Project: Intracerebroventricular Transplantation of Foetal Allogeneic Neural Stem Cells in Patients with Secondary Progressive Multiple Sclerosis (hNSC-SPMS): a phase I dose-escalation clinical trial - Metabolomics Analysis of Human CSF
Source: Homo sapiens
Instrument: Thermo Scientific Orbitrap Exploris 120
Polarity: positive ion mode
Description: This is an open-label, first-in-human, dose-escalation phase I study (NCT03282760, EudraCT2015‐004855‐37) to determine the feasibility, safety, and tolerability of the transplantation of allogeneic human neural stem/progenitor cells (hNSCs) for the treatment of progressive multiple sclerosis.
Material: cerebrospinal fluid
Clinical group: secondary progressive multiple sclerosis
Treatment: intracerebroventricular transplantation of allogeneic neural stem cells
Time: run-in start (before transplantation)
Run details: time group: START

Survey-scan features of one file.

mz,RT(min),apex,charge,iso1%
231.093,2.04,1.1e5,-,-
101.060,2.04,9.9e4,-,-
800.160,2.04,9.6e4,-,-
397.325,2.04,8.3e4,-,-
636.148,2.04,7.9e4,-,-
339.142,2.04,7.4e4,-,-
271.151,2.04,7.1e4,-,-
252.193,2.04,7.9e5,-,-
522.119,2.04,1.7e5,-,-
191.128,2.04,1.0e5,-,-
324.215,2.04,9.4e4,-,-
270.206,2.04,5.2e4,-,-
357.049,2.05,2.7e5,1,23
258.206,2.05,2.2e5,-,-
215.164,2.05,1.9e5,-,-
540.142,2.05,1.7e5,1,38
265.141,2.05,1.5e5,-,-
233.115,2.05,1.5e5,-,-
90.008,2.05,1.1e5,-,-
338.267,2.05,9.8e4,-,-
166.086,2.05,8.2e4,-,-
284.961,2.05,5.0e5,-,-
286.958,2.05,4.9e5,-,-
313.162,2.05,4.0e5,-,-
365.278,2.05,2.9e5,-,-
197.154,2.05,2.7e5,-,-
447.293,2.05,2.6e5,-,-
179.143,2.05,2.2e5,-,-
240.196,2.05,1.5e5,-,-
336.251,2.05,1.5e5,-,-
311.183,2.05,1.3e5,-,-
161.133,2.05,1.2e5,-,-
296.258,2.05,1.2e5,-,-
243.159,2.05,8.3e4,-,-
365.193,2.05,7.7e4,-,-
442.337,2.05,7.5e4,-,-
253.180,2.05,5.8e4,-,-
271.190,2.05,5.7e4,-,-
209.154,2.06,4.6e5,-,-
251.161,2.06,1.5e5,-,-
511.187,2.06,1.2e5,-,-
744.194,2.06,1.1e5,-,-
191.105,2.06,5.5e4,-,-
426.194,2.06,5.2e4,-,-
375.212,2.06,4.5e5,1,21
741.196,2.06,3.8e5,1,67
426.218,2.06,3.3e5,1,17
125.096,2.06,1.3e5,-,-
255.156,2.06,1.2e5,-,-
384.325,2.06,9.6e4,2,39
234.114,2.06,8.8e4,-,-
433.171,2.06,7.9e4,-,-
335.183,2.06,7.4e4,-,-
801.159,2.06,5.1e4,-,-
248.162,2.07,8.8e5,-,-
313.237,2.07,8.1e5,1,22
538.145,2.07,7.8e5,1,39
779.231,2.07,7.4e5,1,43
226.180,2.07,4.7e5,-,-
543.100,2.07,4.0e5,-,-
302.305,2.07,4.0e5,-,-
213.600,2.07,2.2e5,-,-
228.269,2.07,2.0e5,-,-
285.254,2.07,1.7e5,-,-
443.199,2.07,1.7e5,-,-
521.136,2.07,1.1e5,-,-
545.097,2.07,1.0e5,-,-
185.117,2.07,1.0e5,-,-
523.115,2.07,9.7e4,-,-
349.210,2.07,9.2e4,-,-
579.174,2.07,7.7e4,-,-
209.117,2.07,7.1e4,-,-
269.139,2.07,6.3e4,-,-
337.235,2.07,5.8e4,-,-
647.162,2.07,5.5e4,-,-
281.172,2.07,5.5e4,-,-
235.130,2.07,7.2e5,1,13
387.274,2.07,4.5e5,1,22
521.118,2.07,3.8e5,-,-
113.071,2.07,3.2e5,-,-
157.050,2.07,3.1e5,-,-
258.279,2.07,2.5e5,-,-
195.138,2.07,2.2e5,-,-
124.087,2.07,1.9e5,-,-
329.316,2.07,1.9e5,-,-
520.139,2.07,1.7e5,-,-
230.175,2.07,1.1e5,-,-
406.338,2.07,9.7e4,-,-
281.051,2.07,7.5e4,-,-
177.127,2.07,6.1e4,-,-
361.036,2.07,4.2e5,1,15
291.088,2.07,4.2e5,-,-
206.513,2.07,3.8e5,-,-
189.040,2.07,3.3e5,-,-
201.077,2.07,3.3e5,-,-
367.136,2.07,2.6e5,-,-
407.042,2.07,1.9e5,-,-
155.016,2.07,1.8e5,-,-
202.070,2.07,1.7e5,-,-
407.346,2.07,1.6e5,-,-
